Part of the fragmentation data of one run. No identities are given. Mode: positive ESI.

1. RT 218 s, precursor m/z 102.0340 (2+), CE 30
m/z=56.9649 h=22 | m/z=58.5046 h=11 | m/z=59.0605 h=4 | m/z=67.5101 h=19 | m/z=70.0127 h=34
m/z=76.5151 h=5 | m/z=79.0180 h=100 | m/z=88.0233 h=25 | m/z=90.5259 h=16

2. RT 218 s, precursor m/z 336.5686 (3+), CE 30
m/z=123.1171 h=93 | m/z=140.1434 h=29 | m/z=145.0503 h=10 | m/z=171.1257 h=79 | m/z=184.1340 h=17
m/z=184.1698 h=11 | m/z=193.1387 h=29 | m/z=202.1078 h=100 | m/z=203.1118 h=12 | m/z=212.1643 h=13
m/z=234.1781 h=11 | m/z=258.1705 h=37 | m/z=284.1863 h=23 | m/z=284.6827 h=13 | m/z=285.1832 h=13
m/z=302.1962 h=16 | m/z=312.7151 h=32 | m/z=313.2157 h=11 | m/z=324.2180 h=11 | m/z=341.2420 h=12
m/z=485.2856 h=14 | m/z=585.3697 h=11

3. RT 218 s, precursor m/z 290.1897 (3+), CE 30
m/z=102.0917 h=100 | m/z=123.1012 h=18 | m/z=123.1173 h=88 | m/z=171.1258 h=38 | m/z=202.1080 h=67
m/z=258.1708 h=28 | m/z=285.9732 h=17 | m/z=346.1509 h=20 | m/z=392.4679 h=21 | m/z=412.2535 h=21

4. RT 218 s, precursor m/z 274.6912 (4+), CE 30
m/z=114.5651 h=14 | m/z=121.0289 h=8 | m/z=123.1171 h=100 | m/z=124.1206 h=8 | m/z=143.0944 h=35
m/z=145.0499 h=20 | m/z=146.1181 h=16 | m/z=164.6101 h=9 | m/z=165.1089 h=8 | m/z=184.1344 h=10
m/z=193.1390 h=39 | m/z=202.1078 h=70 | m/z=215.1523 h=32 | m/z=215.6535 h=8 | m/z=245.1508 h=10
m/z=246.1338 h=13 | m/z=284.1867 h=9 | m/z=302.1966 h=28 | m/z=324.2176 h=11 | m/z=345.2397 h=13
m/z=346.2243 h=17 | m/z=389.2668 h=8

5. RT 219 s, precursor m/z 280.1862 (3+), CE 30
m/z=95.0856 h=10 | m/z=102.0920 h=9 | m/z=114.5659 h=11 | m/z=123.1171 h=100 | m/z=124.1208 h=11
m/z=140.1437 h=32 | m/z=142.5968 h=11 | m/z=143.0942 h=60 | m/z=143.5960 h=12 | m/z=145.0501 h=14
m/z=149.0233 h=30 | m/z=159.0659 h=16 | m/z=171.1257 h=61 | m/z=171.6279 h=8 | m/z=202.1081 h=73
m/z=212.1633 h=11 | m/z=216.1232 h=61 | m/z=227.1396 h=8 | m/z=245.1507 h=14 | m/z=258.1703 h=81
m/z=259.1734 h=8 | m/z=301.2133 h=10

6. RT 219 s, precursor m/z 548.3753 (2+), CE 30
m/z=123.1174 h=66 | m/z=135.7887 h=28 | m/z=146.1186 h=100 | m/z=184.1686 h=35 | m/z=202.1074 h=45
m/z=255.2881 h=35 | m/z=284.1859 h=41 | m/z=303.4501 h=29 | m/z=311.1259 h=28 | m/z=334.7316 h=37
m/z=356.7405 h=52 | m/z=408.9144 h=35 | m/z=548.3748 h=35 | m/z=912.5881 h=79

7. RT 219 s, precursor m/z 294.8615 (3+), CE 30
m/z=102.0915 h=92 | m/z=114.5656 h=7 | m/z=123.1170 h=95 | m/z=124.1206 h=7 | m/z=143.0943 h=41
m/z=145.0501 h=16 | m/z=159.0660 h=14 | m/z=164.6105 h=12 | m/z=184.1338 h=7 | m/z=193.1387 h=55
m/z=193.6403 h=14 | m/z=202.1078 h=100 | m/z=203.1112 h=8 | m/z=216.1232 h=58 | m/z=245.1502 h=13
m/z=250.1542 h=12 | m/z=284.1877 h=8 | m/z=302.1966 h=45 | m/z=303.2009 h=7 | m/z=324.2176 h=15
m/z=345.2389 h=24 | m/z=416.2264 h=12

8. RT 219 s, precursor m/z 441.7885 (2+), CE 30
m/z=102.0915 h=100 | m/z=123.1170 h=41 | m/z=128.1071 h=4 | m/z=159.0655 h=8 | m/z=184.1697 h=4
m/z=193.1391 h=4 | m/z=202.1078 h=31 | m/z=216.1232 h=63 | m/z=217.1261 h=6 | m/z=234.1779 h=11
m/z=284.1863 h=18 | m/z=284.6833 h=4 | m/z=285.1845 h=7 | m/z=334.7283 h=25 | m/z=335.2289 h=11
m/z=385.2708 h=6 | m/z=402.2130 h=4 | m/z=485.2855 h=22 | m/z=486.2902 h=5 | m/z=585.3753 h=14
m/z=586.3795 h=5 | m/z=699.4067 h=11

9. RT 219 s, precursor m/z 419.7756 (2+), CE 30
m/z=106.3635 h=7 | m/z=123.1171 h=75 | m/z=140.1444 h=26 | m/z=146.0166 h=7 | m/z=149.1121 h=8
m/z=159.0653 h=16 | m/z=171.1254 h=17 | m/z=202.1075 h=87 | m/z=212.1652 h=33 | m/z=216.1237 h=100
m/z=258.1702 h=17 | m/z=284.1866 h=19 | m/z=285.1836 h=11 | m/z=312.7152 h=90 | m/z=313.2164 h=43
m/z=314.4210 h=9 | m/z=341.2449 h=25 | m/z=422.3059 h=8 | m/z=465.2657 h=8 | m/z=485.2840 h=25
m/z=521.7181 h=9 | m/z=541.3494 h=29

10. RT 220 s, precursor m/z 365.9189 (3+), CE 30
m/z=121.2204 h=25 | m/z=123.1171 h=100 | m/z=130.0737 h=24 | m/z=144.1016 h=25 | m/z=202.1079 h=63
m/z=215.1507 h=36 | m/z=272.3150 h=22 | m/z=281.0281 h=23 | m/z=284.1884 h=26 | m/z=284.6812 h=30

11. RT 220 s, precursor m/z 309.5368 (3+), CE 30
m/z=102.0910 h=63 | m/z=123.1172 h=99 | m/z=124.1210 h=28 | m/z=124.3374 h=24 | m/z=129.1964 h=23
m/z=143.0943 h=100 | m/z=145.0502 h=26 | m/z=164.6105 h=31 | m/z=165.1079 h=53 | m/z=202.1076 h=63
m/z=216.1243 h=80 | m/z=227.6662 h=26 | m/z=346.2234 h=49 | m/z=348.9004 h=24 | m/z=719.9075 h=30
m/z=846.2371 h=28

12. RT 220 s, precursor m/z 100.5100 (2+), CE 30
m/z=55.0180 h=6 | m/z=55.0544 h=14 | m/z=56.0494 h=4 | m/z=56.9649 h=11 | m/z=59.0605 h=100
m/z=60.0446 h=9 | m/z=67.5101 h=11 | m/z=70.0128 h=16 | m/z=72.0446 h=6 | m/z=79.0180 h=59
m/z=83.0128 h=5 | m/z=83.0494 h=5 | m/z=83.0857 h=6 | m/z=88.0235 h=18 | m/z=90.5259 h=23
m/z=102.0340 h=5

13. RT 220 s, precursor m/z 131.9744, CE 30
m/z=86.0966 h=100 | m/z=88.0045 h=6 | m/z=89.9402 h=7 | m/z=107.9508 h=5

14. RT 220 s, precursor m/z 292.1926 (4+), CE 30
m/z=123.1166 h=86 | m/z=143.0941 h=43 | m/z=180.2846 h=15 | m/z=193.1404 h=41 | m/z=202.1068 h=100
m/z=216.1244 h=31 | m/z=245.1516 h=17 | m/z=250.1551 h=17 | m/z=402.2155 h=20 | m/z=572.5174 h=16
m/z=878.3222 h=16 | m/z=1078.9567 h=17

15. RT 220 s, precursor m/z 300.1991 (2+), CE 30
m/z=81.0699 h=16 | m/z=102.0915 h=91 | m/z=103.0954 h=5 | m/z=115.0389 h=7 | m/z=123.1170 h=60
m/z=124.1206 h=6 | m/z=143.0946 h=6 | m/z=145.0497 h=5 | m/z=159.0659 h=10 | m/z=193.1387 h=100
m/z=193.6400 h=18 | m/z=202.1078 h=68 | m/z=203.1107 h=7 | m/z=206.1461 h=7 | m/z=216.1233 h=30
m/z=228.1246 h=4 | m/z=302.1968 h=18 | m/z=324.2183 h=16 | m/z=345.2378 h=9 | m/z=416.2289 h=9

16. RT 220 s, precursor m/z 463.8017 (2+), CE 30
m/z=102.0916 h=61 | m/z=123.1172 h=62 | m/z=146.1182 h=43 | m/z=146.5520 h=13 | m/z=202.1085 h=38
m/z=216.1236 h=100 | m/z=217.1306 h=12 | m/z=256.1910 h=33 | m/z=260.1505 h=17 | m/z=267.2975 h=13
m/z=284.1876 h=20 | m/z=306.6985 h=19 | m/z=346.2258 h=18 | m/z=356.7423 h=51 | m/z=357.2444 h=29
m/z=463.8028 h=18 | m/z=485.2852 h=21 | m/z=529.3047 h=20 | m/z=629.4039 h=37 | m/z=630.3943 h=17
m/z=869.2751 h=14

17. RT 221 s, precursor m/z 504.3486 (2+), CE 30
m/z=123.1174 h=76 | m/z=127.6380 h=48 | m/z=140.1439 h=100 | m/z=197.5747 h=47 | m/z=202.1076 h=93
m/z=329.7993 h=48 | m/z=334.7303 h=83 | m/z=341.2440 h=84 | m/z=585.3784 h=64 | m/z=630.9341 h=54
m/z=632.0172 h=48

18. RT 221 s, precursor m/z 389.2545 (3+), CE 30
m/z=123.1172 h=100 | m/z=130.0878 h=24 | m/z=133.0863 h=29 | m/z=146.3816 h=26 | m/z=202.1073 h=84
m/z=216.1239 h=75 | m/z=250.1546 h=31 | m/z=284.1874 h=32 | m/z=285.1839 h=25 | m/z=1014.0645 h=26

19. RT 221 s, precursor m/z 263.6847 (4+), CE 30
m/z=114.5657 h=9 | m/z=123.1171 h=100 | m/z=124.1205 h=11 | m/z=128.1076 h=5 | m/z=143.0944 h=44
m/z=145.0498 h=23 | m/z=162.0762 h=8 | m/z=164.6098 h=13 | m/z=184.1341 h=9 | m/z=193.1388 h=76
m/z=193.6406 h=12 | m/z=202.1078 h=83 | m/z=203.1109 h=8 | m/z=227.1384 h=8 | m/z=234.1777 h=8
m/z=243.1466 h=8 | m/z=245.1502 h=16 | m/z=284.1864 h=13 | m/z=302.1967 h=51 | m/z=303.2004 h=9
m/z=324.2164 h=13 | m/z=345.2391 h=23

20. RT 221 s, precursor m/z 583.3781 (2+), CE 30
m/z=123.1173 h=40 | m/z=123.1367 h=12 | m/z=160.0889 h=14 | m/z=184.1705 h=20 | m/z=202.1081 h=49
m/z=216.1233 h=100 | m/z=272.2225 h=12 | m/z=285.1831 h=28 | m/z=334.7274 h=22 | m/z=375.7735 h=14
m/z=476.3142 h=19 | m/z=485.2834 h=26 | m/z=585.3765 h=13 | m/z=617.8848 h=13 | m/z=652.4720 h=15
m/z=768.4585 h=17 | m/z=868.5511 h=22

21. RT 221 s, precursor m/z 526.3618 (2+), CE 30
m/z=123.1171 h=85 | m/z=128.1072 h=24 | m/z=166.1596 h=25 | m/z=184.1700 h=63 | m/z=202.1080 h=74
m/z=284.1862 h=47 | m/z=285.1832 h=28 | m/z=302.1970 h=27 | m/z=334.7287 h=89 | m/z=335.2299 h=27
m/z=375.7673 h=100 | m/z=376.2683 h=44 | m/z=385.2713 h=50 | m/z=467.3472 h=24 | m/z=476.3171 h=56
m/z=476.8207 h=31 | m/z=485.2860 h=52 | m/z=526.3620 h=72 | m/z=567.3659 h=31 | m/z=585.3763 h=64
m/z=868.5548 h=96 | m/z=869.5549 h=47

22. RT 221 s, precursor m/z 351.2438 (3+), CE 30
m/z=123.1170 h=98 | m/z=143.0950 h=15 | m/z=145.0500 h=10 | m/z=166.1595 h=9 | m/z=184.1336 h=22
m/z=184.1702 h=25 | m/z=193.1388 h=95 | m/z=193.6405 h=17 | m/z=202.1080 h=100 | m/z=234.1780 h=20
m/z=284.1863 h=28 | m/z=284.6845 h=20 | m/z=285.1853 h=25 | m/z=302.1970 h=50 | m/z=324.2173 h=20
m/z=334.7299 h=38 | m/z=335.2319 h=19 | m/z=345.2401 h=14 | m/z=385.2699 h=17 | m/z=450.9817 h=9
m/z=485.2865 h=20 | m/z=585.3773 h=32

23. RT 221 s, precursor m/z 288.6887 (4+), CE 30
m/z=123.1173 h=89 | m/z=132.9415 h=24 | m/z=143.0952 h=57 | m/z=145.0499 h=36 | m/z=193.1394 h=42
m/z=202.1084 h=100 | m/z=243.1482 h=44 | m/z=468.2420 h=24 | m/z=538.0276 h=26

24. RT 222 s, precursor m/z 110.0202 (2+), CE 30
m/z=77.9989 h=49 | m/z=87.0041 h=100 | m/z=87.5054 h=6 | m/z=88.0043 h=10 | m/z=89.5068 h=44
m/z=98.5122 h=40 | m/z=99.5124 h=7 | m/z=110.0202 h=24 | m/z=113.9639 h=27 | m/z=131.9745 h=17
m/z=154.9906 h=7

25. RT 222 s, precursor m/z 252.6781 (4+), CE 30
m/z=123.1173 h=100 | m/z=140.1446 h=16 | m/z=143.0952 h=36 | m/z=145.0500 h=17 | m/z=149.0524 h=12
m/z=160.9482 h=14 | m/z=171.1266 h=72 | m/z=193.1386 h=35 | m/z=202.1079 h=76 | m/z=258.1694 h=36
m/z=276.9617 h=14 | m/z=302.1984 h=17 | m/z=922.0946 h=16

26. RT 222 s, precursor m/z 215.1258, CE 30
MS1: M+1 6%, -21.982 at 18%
m/z=59.1397 h=6 | m/z=126.9861 h=6 | m/z=212.9129 h=7 | m/z=215.1263 h=100

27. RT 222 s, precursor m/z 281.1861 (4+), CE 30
m/z=123.1172 h=96 | m/z=143.0945 h=52 | m/z=145.0500 h=22 | m/z=171.1262 h=54 | m/z=202.1074 h=100
m/z=216.1242 h=40 | m/z=245.1502 h=20 | m/z=258.1719 h=63 | m/z=301.2139 h=17

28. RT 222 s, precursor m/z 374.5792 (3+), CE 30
m/z=118.3814 h=20 | m/z=123.1176 h=78 | m/z=140.1443 h=20 | m/z=143.0952 h=24 | m/z=171.1258 h=53
m/z=184.3988 h=22 | m/z=202.1080 h=100 | m/z=216.1235 h=49 | m/z=258.1710 h=37 | m/z=285.1857 h=29
m/z=328.7823 h=19

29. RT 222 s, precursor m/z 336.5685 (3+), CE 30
m/z=107.7816 h=17 | m/z=111.5245 h=15 | m/z=123.1173 h=70 | m/z=139.6870 h=16 | m/z=144.6583 h=15
m/z=171.1260 h=61 | m/z=184.1327 h=26 | m/z=193.1397 h=27 | m/z=202.1076 h=100 | m/z=219.8846 h=19
m/z=258.1714 h=30 | m/z=284.1854 h=27 | m/z=490.2635 h=21 | m/z=622.6572 h=16 | m/z=660.1219 h=18
m/z=704.7363 h=18 | m/z=939.6053 h=18

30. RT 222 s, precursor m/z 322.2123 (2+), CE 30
m/z=69.3831 h=16 | m/z=81.0700 h=26 | m/z=93.2000 h=18 | m/z=98.5962 h=17 | m/z=102.0915 h=73
m/z=102.8683 h=16 | m/z=123.1168 h=93 | m/z=145.0923 h=19 | m/z=146.1179 h=55 | m/z=159.0663 h=32
m/z=165.1083 h=52 | m/z=202.1083 h=27 | m/z=215.1520 h=48 | m/z=216.1244 h=100 | m/z=246.1325 h=19
m/z=260.1501 h=22 | m/z=346.2229 h=56 | m/z=394.3213 h=19 | m/z=408.8123 h=18

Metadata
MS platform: Thermo Orbitrap Exploris 120
Treatment: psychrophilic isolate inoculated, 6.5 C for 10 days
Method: positive ion mode
Material: sterilized milk culture
Strain: isolate A40
Group: psychrophile
Sample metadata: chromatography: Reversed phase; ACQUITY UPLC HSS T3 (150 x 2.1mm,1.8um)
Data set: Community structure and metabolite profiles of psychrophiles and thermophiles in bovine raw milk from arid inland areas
